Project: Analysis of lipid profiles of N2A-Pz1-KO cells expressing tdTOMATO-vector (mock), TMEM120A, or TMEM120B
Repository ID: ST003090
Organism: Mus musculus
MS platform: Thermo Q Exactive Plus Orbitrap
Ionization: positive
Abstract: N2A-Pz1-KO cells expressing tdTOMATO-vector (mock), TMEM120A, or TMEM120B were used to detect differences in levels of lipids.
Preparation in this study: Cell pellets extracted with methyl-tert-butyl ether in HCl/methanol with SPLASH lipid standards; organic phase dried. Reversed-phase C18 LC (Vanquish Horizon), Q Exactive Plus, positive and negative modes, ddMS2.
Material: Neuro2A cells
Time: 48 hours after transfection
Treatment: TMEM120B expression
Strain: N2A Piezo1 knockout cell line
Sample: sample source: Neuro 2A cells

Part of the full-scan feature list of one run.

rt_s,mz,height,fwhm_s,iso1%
858,1060.2805,2.4e5,11,38
858,896.6337,1.7e5,22,-
858,478.3884,1.2e5,7,-
859,311.2572,2.3e5,11,-
859,689.5741,1.4e5,12,-
859,1179.8337,1.1e5,8,-
859,868.6681,1.0e5,7,-
859,615.4948,2.7e5,13,49
859,589.4176,2.2e5,3,45
859,576.5058,1.4e5,4,-
859,843.6553,1.4e5,5,-
859,819.5907,9.7e4,5,-
859,704.5758,7.8e4,10,-
860,698.2537,3.0e5,12,-
860,593.5129,1.1e5,11,-
860,825.6826,8.3e4,4,-
860,647.5639,7.4e4,7,-
860,551.4931,7.2e4,3,-
860,688.5708,2.7e5,13,-
860,875.7554,1.9e5,15,-
860,793.1174,1.4e5,12,-
860,696.6128,1.4e5,18,-
860,666.6860,1.3e5,10,-
860,638.5711,9.9e4,8,-
860,458.4197,9.1e4,5,-
860,804.6105,8.9e4,5,-
861,778.6479,3.7e5,11,-
861,786.6713,1.4e5,8,-
861,861.7401,1.1e5,12,-
861,326.2530,8.2e4,4,-
861,632.5812,7.1e4,5,-
861,684.5550,2.6e5,10,49
861,832.6884,1.8e5,10,-
861,588.5566,1.5e5,7,-
861,652.6703,1.1e5,13,-
861,877.6606,9.3e4,7,-
861,743.5771,7.5e4,5,-
862,699.2548,1.9e5,8,71
862,793.6396,1.4e5,13,-
862,670.5972,1.3e5,28,-
862,876.7594,1.3e5,14,-
862,480.5131,1.1e5,12,-
862,438.3781,9.1e4,7,-
862,750.5407,7.7e4,3,-
862,694.5972,1.6e5,10,-
862,708.5798,1.3e5,10,-
862,624.4202,1.2e5,12,-
862,806.6040,1.1e5,13,-
862,537.4870,8.8e4,7,-
863,598.5396,5.3e5,12,-
863,851.6911,5.0e5,13,33
863,604.5773,3.0e5,10,-
863,848.6507,2.8e5,12,-
863,612.5642,2.3e5,8,-
863,495.5240,1.9e5,11,-
863,808.6407,1.4e5,9,-
863,510.5431,1.1e5,9,-
863,879.6862,8.1e4,3,-
863,537.8783,7.9e4,6,-
863,799.6032,5.8e5,15,-
863,877.7070,3.4e5,13,-
863,844.6426,2.6e5,12,-
863,810.6514,1.7e5,16,-
863,766.6535,1.1e5,8,-
863,448.3493,9.5e4,6,-
863,409.2365,7.8e4,6,-
864,607.5903,3.6e5,11,-
864,812.6518,1.3e5,7,-
864,833.7093,1.1e5,16,-
864,918.6776,1.0e5,13,-
864,806.6467,8.6e4,11,-
864,478.4974,8.2e4,5,-
864,662.5607,2.5e5,7,-
864,714.5869,1.8e5,18,-
864,834.6564,1.8e5,15,-
864,589.5599,8.9e4,6,-
864,610.6233,7.3e4,3,-
864,328.3202,7.1e4,13,-
865,792.6377,6.4e5,13,-
865,809.6491,3.2e5,15,-
865,509.5397,2.3e5,13,-
865,849.6542,2.2e5,7,-
865,430.8876,8.7e4,10,-
865,591.5520,8.2e4,4,-
865,643.5290,7.7e4,5,-
865,903.7507,7.5e4,9,-
865,611.5597,6.2e5,15,-
865,836.6673,3.7e5,13,32
865,346.3325,1.3e5,13,-
865,550.6278,1.2e5,13,-
865,563.5025,1.1e5,4,-
865,596.6444,8.2e4,10,-
866,878.7094,1.6e5,6,-
866,301.1404,1.0e5,10,-
866,846.6516,8.0e4,8,-
866,876.7034,6.7e5,14,-
866,553.5658,9.5e4,9,-
866,744.6124,9.4e4,6,-
866,872.6702,8.8e4,8,-
867,832.2389,6.7e5,11,77
867,776.6055,2.8e5,8,-
867,599.5432,2.3e5,13,-
867,625.5586,2.2e5,12,-
867,854.6613,1.4e5,8,-
867,682.5764,1.0e5,19,-
867,648.5551,8.5e4,8,-
867,879.6859,7.2e4,6,-
867,665.5103,1.4e5,11,-
867,630.5742,1.2e5,7,-
867,846.6928,1.1e5,11,-
868,589.5491,1.4e5,12,-
868,601.5185,1.3e5,9,-
868,618.5446,8.2e4,10,-
868,903.7231,7.2e4,9,-
868,821.6810,6.9e4,5,-
868,974.7488,4.2e5,11,-
868,633.6147,1.3e5,11,-
868,906.8470,7.3e4,8,-
869,629.5704,2.7e5,6,-
869,641.5107,1.5e5,15,-
869,794.6417,1.1e5,10,-
869,442.4248,9.6e4,7,-
869,715.5902,8.0e4,8,-
869,864.6443,5.8e5,13,66
869,614.5714,4.0e5,7,51
869,576.5706,3.6e5,12,46
869,820.6773,1.3e5,13,-
869,932.8621,1.1e5,7,-
870,651.5524,6.8e5,12,-
870,975.7522,2.5e5,11,-
870,839.6987,2.1e5,11,-
870,570.5170,2.1e5,10,-
870,756.6337,2.0e5,13,49
870,695.7013,1.2e5,9,-
870,681.6857,1.1e5,8,-
871,624.5552,5.0e5,12,-
871,845.6710,4.1e5,11,-
871,656.6178,2.6e5,9,43
871,670.6333,1.6e5,10,-
871,669.5652,1.4e5,16,-
871,466.4248,1.3e5,12,-
871,1072.5853,9.9e4,8,-
871,766.5363,8.7e4,9,-
871,850.6662,3.9e5,17,64
871,772.2728,2.0e5,7,-
871,820.6582,1.8e5,12,-
872,569.5132,6.0e5,11,-
872,673.6159,5.2e5,12,-
872,686.5919,4.5e5,14,-
872,314.2764,4.3e5,11,-
872,510.4956,3.5e5,9,-
872,652.5558,3.5e5,9,25
872,602.5859,2.8e5,9,-
872,760.6113,1.9e5,3,-
872,608.5606,1.7e5,10,63
872,637.5754,1.5e5,11,-
872,716.6026,1.3e5,14,-
872,848.6139,1.1e5,13,73
872,409.2367,8.9e4,7,-
872,628.6014,3.2e5,10,-
872,804.6472,2.0e5,8,-
872,798.6800,1.9e5,12,51
872,1071.5822,1.6e5,20,-
872,790.6868,1.5e5,5,-
872,891.6643,1.3e5,10,-
872,840.7017,1.0e5,11,-
872,716.6751,9.8e4,12,-
872,550.6277,7.9e4,5,-
873,595.5288,6.3e5,11,52
873,784.6209,4.6e5,12,52
873,773.2736,1.4e5,9,66
873,902.7191,1.3e5,12,-
873,730.6907,7.1e4,3,-
873,545.5328,6.3e5,10,17
873,682.6334,4.2e5,9,-
873,677.5680,3.7e5,10,55
873,668.5943,1.7e5,9,53
873,687.5950,1.7e5,11,-
873,976.7552,1.4e5,13,51
873,603.5895,1.3e5,9,-
873,888.7038,9.6e4,8,-
873,486.3549,9.0e4,9,-
874,850.6309,5.0e5,15,-
874,824.6154,4.8e5,13,53
874,629.6049,1.7e5,8,-
874,642.5789,1.5e5,8,-
874,871.6871,8.6e4,7,-
874,902.6831,1.2e5,17,-
874,805.6498,1.1e5,7,-
874,600.5193,9.7e4,7,-
874,353.1740,9.7e4,4,-
874,540.4769,6.8e4,6,-
875,641.5907,4.7e5,8,20
875,827.6980,2.7e5,13,52
875,747.6312,2.0e5,11,-
875,622.6023,1.5e5,10,-
875,747.7326,1.1e5,9,-
875,910.2543,1.0e5,7,-
875,472.4354,9.3e4,11,-
875,686.5706,6.3e5,10,54
875,558.4874,5.4e5,14,-
875,906.2577,4.5e5,11,-
875,648.6177,1.7e5,8,-
875,808.6196,1.2e5,19,-
875,434.3106,1.1e5,23,-
875,751.5833,1.1e5,8,-
875,668.6180,9.6e4,8,-
876,890.6608,1.3e5,18,-
876,733.7168,1.3e5,9,-
876,981.8203,7.3e4,4,-
876,608.5970,2.9e5,11,-
876,708.6489,2.5e5,11,57
876,696.6491,2.0e5,10,50
876,707.7015,1.0e5,9,-
876,655.5863,9.9e4,7,-
876,721.7168,8.2e4,6,-
877,644.5601,6.3e5,10,45
877,920.6933,3.3e5,13,57
877,535.5079,3.3e5,12,46
877,851.6342,2.6e5,16,-
877,683.6366,1.8e5,12,-
877,311.2574,1.7e5,13,-
877,520.5081,1.0e5,7,-
877,653.6546,8.3e4,8,-
877,746.6271,4.2e5,9,-
877,907.2584,4.0e5,11,74
877,621.5443,3.2e5,12,46
877,641.5785,2.1e5,9,-
877,559.4908,1.8e5,15,-
877,332.1486,1.3e5,160,-
877,388.2111,7.7e4,5,-
878,666.6025,6.6e5,10,57
878,734.6061,5.9e5,12,-
878,600.5554,5.1e5,11,43
878,814.7031,3.0e5,11,-
878,698.6282,2.7e5,12,60
878,732.6487,1.4e5,10,-
878,660.6129,1.3e5,15,-
878,576.5043,9.1e4,8,-
878,654.6021,8.6e4,8,-
878,651.5741,1.3e5,12,-
878,609.6004,1.3e5,11,-
878,869.5996,1.3e5,7,-
878,541.5185,1.2e5,10,-
879,634.6123,4.7e5,12,-
879,620.5604,4.3e5,11,50
879,856.6774,4.1e5,15,65
879,595.6493,2.1e5,10,-
879,627.5338,1.7e5,12,-
879,594.6000,1.6e5,10,-
879,879.7225,1.6e5,12,-
879,722.6644,1.3e5,11,-
879,969.5932,5.1e5,11,49
879,735.6090,2.7e5,13,40
879,596.6529,1.4e5,6,-
880,837.6802,5.9e5,13,49
880,552.5141,5.0e5,9,-
880,852.6811,3.2e5,25,-
880,834.6776,2.8e5,9,42
880,722.6283,2.2e5,12,45
880,609.6649,2.0e5,10,-
880,794.6841,1.8e5,11,59
880,985.5881,1.6e5,10,53
880,671.5794,1.2e5,6,-
880,616.6018,8.4e4,4,-
880,593.5969,2.7e5,11,-
880,988.7926,2.2e5,9,-
880,742.6181,1.6e5,19,-
880,810.6342,1.0e5,17,-
881,878.7191,2.7e5,13,-
881,689.5897,4.7e5,12,-
881,597.5638,3.0e5,11,-
881,650.5707,2.6e5,15,-
881,635.6160,2.2e5,10,-
881,826.6317,2.1e5,19,62
881,559.5528,1.0e5,7,-
881,646.5480,9.5e4,7,-
882,646.5761,6.1e5,13,44
882,506.5290,4.4e5,11,49
882,853.6850,1.7e5,17,-
882,670.5763,1.7e5,11,-
882,674.5921,1.5e5,15,58
882,653.9987,1.4e5,458,-
882,693.5415,7.6e4,3,-
882,763.6287,1.2e5,9,-
882,604.5657,1.1e5,9,-
882,581.5972,8.7e4,7,-
882,890.6599,8.1e4,3,-
883,676.5863,1.7e5,15,-
883,534.4513,7.0e4,5,-
883,554.4618,2.0e5,11,-
883,582.6286,1.7e5,11,-
883,591.5337,9.2e4,11,-
883,971.5998,7.9e4,8,-
883,610.6688,7.9e4,6,-
884,892.6772,3.9e5,24,58
884,627.5743,3.6e5,10,-
884,867.6633,3.2e5,14,-
884,476.4173,3.0e5,11,-
884,790.6676,2.8e5,11,-
884,980.2765,2.2e5,10,96
884,644.5942,2.2e5,8,42
884,594.5083,1.5e5,11,-
884,602.5711,1.2e5,9,-
884,353.1739,8.8e4,4,-
884,626.6826,8.5e4,7,-
885,604.6018,6.0e5,12,49
885,680.5869,4.0e5,10,28
885,841.7142,3.7e5,16,-
885,419.3511,2.2e5,12,-
885,1015.8112,1.2e5,9,-
885,532.5446,1.1e5,8,-
885,787.6397,5.3e5,13,-
885,553.4584,4.3e5,9,-
885,904.7351,3.0e5,13,57
885,531.4766,3.0e5,11,40
885,618.5810,2.3e5,10,-
885,420.3182,1.8e5,130,-
885,567.5339,1.6e5,9,-
885,768.6288,1.1e5,6,-
885,758.7220,1.1e5,10,-
885,416.3727,8.3e4,7,-
886,639.5905,6.6e5,14,-
886,866.6598,5.7e5,15,-
886,744.7066,1.6e5,9,-
886,877.6498,8.6e4,3,-
886,585.5638,7.8e4,4,-
886,486.3547,7.3e4,5,-
886,822.6723,6.0e5,12,63
886,642.6031,3.8e5,4,48
886,709.7168,2.1e5,11,54
886,629.5491,2.0e5,24,-
886,842.7165,1.9e5,13,-
886,982.2750,1.9e5,8,72
886,558.5445,1.6e5,18,-
886,563.5866,1.5e5,12,-
886,562.5184,1.2e5,11,-
886,721.7171,9.3e4,8,-
887,622.5767,3.3e5,12,40
887,684.6490,2.5e5,11,-
887,494.4561,1.4e5,12,-
887,919.6966,1.3e5,17,-
887,878.6976,1.1e5,12,-
887,812.6516,9.8e4,5,-
887,550.6278,9.8e4,6,-
887,564.4979,8.4e4,7,-
887,619.5263,6.2e5,10,49
887,735.7326,4.8e5,11,51
887,371.3148,4.1e5,209,-
887,816.6838,3.6e5,12,58
887,829.7137,2.3e5,13,-
887,406.2792,2.3e5,70,-
887,584.5604,2.1e5,13,-
887,791.6709,1.6e5,9,-
887,315.1220,1.2e5,92,-
887,740.6385,1.0e5,6,-
887,826.7119,8.4e4,3,-
888,631.6205,6.0e5,11,24
888,670.6098,4.1e5,11,48
888,669.5419,3.9e5,10,48
888,657.6017,2.6e5,8,43
888,750.7515,2.2e5,11,-
888,854.6990,1.9e5,16,-
888,744.6338,1.3e5,16,-
888,590.5500,7.9e4,5,-
888,610.5761,7.7e4,3,-
888,597.5446,4.1e5,10,-
888,530.4644,4.0e5,13,-
888,653.5900,2.9e5,12,-
888,714.6231,2.8e5,15,40
888,724.7361,1.2e5,11,-
888,876.6444,1.1e5,10,-
888,371.2039,1.1e5,187,-
888,686.6282,8.6e4,5,-
888,696.6490,8.5e4,7,-
889,1014.8083,1.4e5,15,-
889,409.2367,9.5e4,4,-
889,749.7481,3.9e5,11,-
889,636.5917,1.9e5,9,-
889,878.6627,1.6e5,15,-
889,461.3660,1.4e5,125,-
889,706.6027,1.0e5,8,-
889,785.6682,1.0e5,11,-
890,758.6497,2.0e5,11,46
890,848.6894,1.6e5,8,-
890,693.6855,1.4e5,9,-
890,828.6473,6.6e5,13,60
890,557.5406,5.9e5,11,-
890,691.6054,4.0e5,10,-
890,710.6647,2.9e5,9,49
890,601.5955,2.8e5,10,-
890,832.6778,2.1e5,10,57
890,918.6934,2.0e5,12,-
890,724.6805,1.7e5,11,-
890,698.6648,1.7e5,11,-
890,948.7248,1.3e5,13,-
890,855.7019,1.2e5,16,-
890,316.3204,1.1e5,48,-
890,643.6419,1.1e5,5,-
890,493.4076,1.0e5,6,-
